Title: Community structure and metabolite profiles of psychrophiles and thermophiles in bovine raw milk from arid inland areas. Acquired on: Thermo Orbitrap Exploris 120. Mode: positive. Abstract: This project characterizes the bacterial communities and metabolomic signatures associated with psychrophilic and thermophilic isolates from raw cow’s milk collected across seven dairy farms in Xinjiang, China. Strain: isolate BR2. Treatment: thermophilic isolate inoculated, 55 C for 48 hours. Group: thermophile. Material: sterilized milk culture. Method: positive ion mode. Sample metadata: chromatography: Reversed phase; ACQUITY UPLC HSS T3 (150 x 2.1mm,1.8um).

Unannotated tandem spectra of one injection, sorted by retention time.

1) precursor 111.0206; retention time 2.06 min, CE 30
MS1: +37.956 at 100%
42.0340 20
77.9990 31
78.9991 3
87.0043 100
88.0045 31
89.0021 8
96.0097 5
97.0098 10
98.0075 2

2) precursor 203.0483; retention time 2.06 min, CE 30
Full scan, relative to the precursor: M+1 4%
118.0657 3
119.0738 2
156.0394 100
157.0430 20

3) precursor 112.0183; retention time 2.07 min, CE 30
42.0340 20
70.9419 5
78.9989 7
79.9972 3
88.0045 100
89.0022 62
90.0008 5
97.0098 35
98.0075 21
99.0065 2
100.0128 3
101.0116 3

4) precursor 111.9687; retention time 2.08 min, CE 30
42.0340 20
70.9421 5
78.9991 8
79.9972 3
88.0045 100
89.0022 45
90.0009 5
97.0098 28
98.0075 16
100.0126 3
111.9689 2

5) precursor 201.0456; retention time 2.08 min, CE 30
118.0656 4
154.0423 100
155.0457 23
156.0393 72

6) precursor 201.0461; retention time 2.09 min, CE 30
118.0654 3
154.0424 100
155.0459 22
156.0394 62

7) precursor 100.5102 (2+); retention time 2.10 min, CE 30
55.0179 18
56.9652 21
59.0604 93
59.7822 21
60.0446 23
70.0130 40
72.0810 21
79.0181 100
97.0100 21
149.2102 17
162.7728 21

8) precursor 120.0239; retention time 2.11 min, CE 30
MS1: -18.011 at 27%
94.0351 17
110.1278 17
118.0652 31
120.0241 100

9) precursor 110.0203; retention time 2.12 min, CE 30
42.0340 17
77.9990 30
86.0067 3
87.0042 100
88.0044 12
96.0096 4
97.0097 3

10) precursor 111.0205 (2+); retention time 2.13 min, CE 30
77.9989 37
78.5005 3
78.9988 2
87.0042 100
87.5056 11
88.0044 33
88.5030 5
89.0021 8
89.5069 9
96.0096 4
97.0098 9
98.0076 2
98.5123 14
99.5125 14
100.5103 3
113.9640 22
115.9642 3
131.9746 11
133.9750 3

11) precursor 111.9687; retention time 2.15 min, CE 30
42.0340 19
70.9422 5
78.9991 6
79.9971 2
88.0045 100
89.0022 47
90.0009 2
97.0098 27
98.0075 16
100.0119 4

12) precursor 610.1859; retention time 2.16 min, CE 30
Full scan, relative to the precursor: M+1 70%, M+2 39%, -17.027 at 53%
65.0459 32
72.0027 33
73.0471 73
91.0580 58
207.1099 30
221.0850 35
239.0975 47
281.0526 35
285.0122 51
299.0613 50
355.0702 100

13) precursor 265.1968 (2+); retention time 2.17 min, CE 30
60.7690 34
62.0598 40
71.3241 31
102.0918 100
113.5430 38
123.1172 38
124.5977 37
346.2247 75
437.2693 35

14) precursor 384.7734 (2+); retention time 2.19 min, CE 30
81.0702 11
85.0652 12
97.0651 13
102.0915 70
109.0650 19
123.1173 28
162.0771 12
184.1344 24
184.1713 24
193.1401 19
202.1080 19
234.1784 47
234.6802 12
264.6678 13
284.1876 15
284.6836 55
285.1855 26
334.7286 100
335.2310 31
384.7734 32
485.2909 16
585.3773 29

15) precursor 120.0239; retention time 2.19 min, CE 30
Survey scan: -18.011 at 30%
60.9864 15
72.0030 16
73.0846 21
96.0336 28
102.0556 18
120.0235 100

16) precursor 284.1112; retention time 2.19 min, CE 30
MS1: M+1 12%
92.3102 100
193.7186 95

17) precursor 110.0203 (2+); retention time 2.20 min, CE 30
77.9990 31
86.0066 3
87.0042 100
87.5056 5
88.0044 12
89.5069 9
96.0096 4
97.0097 3
98.5123 15
99.5125 4
113.9640 20
131.9747 10

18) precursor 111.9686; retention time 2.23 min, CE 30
42.0340 21
70.9421 4
78.9991 7
79.9970 3
88.0045 100
89.0022 53
90.0011 3
97.0098 34
98.0074 17
100.0124 4

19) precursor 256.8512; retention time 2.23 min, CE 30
57.0699 46
102.0918 53
123.1177 63
129.0488 43
143.0938 73
202.1080 100

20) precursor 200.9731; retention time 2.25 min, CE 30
118.0657 3
154.0424 100
155.0458 13
156.0394 29

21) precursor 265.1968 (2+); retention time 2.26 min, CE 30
64.6222 21
102.0917 100
107.2324 18
111.5584 19
118.2721 24
123.1172 35
137.4641 21
164.6102 40
200.1483 23
307.5276 22
346.2244 53

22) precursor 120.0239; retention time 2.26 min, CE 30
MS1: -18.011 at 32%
57.9714 16
73.0846 21
97.0072 17
120.0238 100

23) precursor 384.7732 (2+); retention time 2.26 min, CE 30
102.0918 100
154.7192 32
193.1407 32
202.1088 34
234.6796 33
284.6891 37
334.7292 82
335.2309 51
367.4539 32
716.4706 32

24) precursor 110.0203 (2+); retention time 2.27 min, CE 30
77.9990 36
86.0067 4
87.0043 100
87.5056 5
88.0045 12
89.5070 10
96.0097 4
97.0098 3
98.5123 15
99.5125 4
113.9641 22
131.9747 11

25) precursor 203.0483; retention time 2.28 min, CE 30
102.0919 3
118.0659 3
156.0394 100
157.0426 13

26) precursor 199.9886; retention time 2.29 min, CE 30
118.0657 2
154.0423 100
155.0456 6

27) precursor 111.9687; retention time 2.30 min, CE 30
42.0340 20
70.9420 5
78.9991 8
79.9973 3
88.0045 100
88.9529 2
89.0021 42
90.0013 3
97.0098 34
98.0076 19
99.0066 2
100.0121 4
111.9689 2

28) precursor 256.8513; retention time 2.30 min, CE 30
81.0701 44
102.0916 74
120.9291 39
121.9847 35
123.1174 100
143.0948 44
165.8824 37
171.9981 39
202.1094 61

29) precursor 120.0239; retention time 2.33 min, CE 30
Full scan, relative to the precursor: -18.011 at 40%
119.0905 100
120.0237 65
120.0810 19
120.0913 14

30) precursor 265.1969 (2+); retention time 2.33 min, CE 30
62.0603 43
91.4396 31
102.0919 100
105.0572 28
123.1172 27
127.4265 27
139.1817 29
150.9371 29
165.1109 32
332.3256 35
333.1205 33
346.2239 48
401.3608 31
403.3802 25
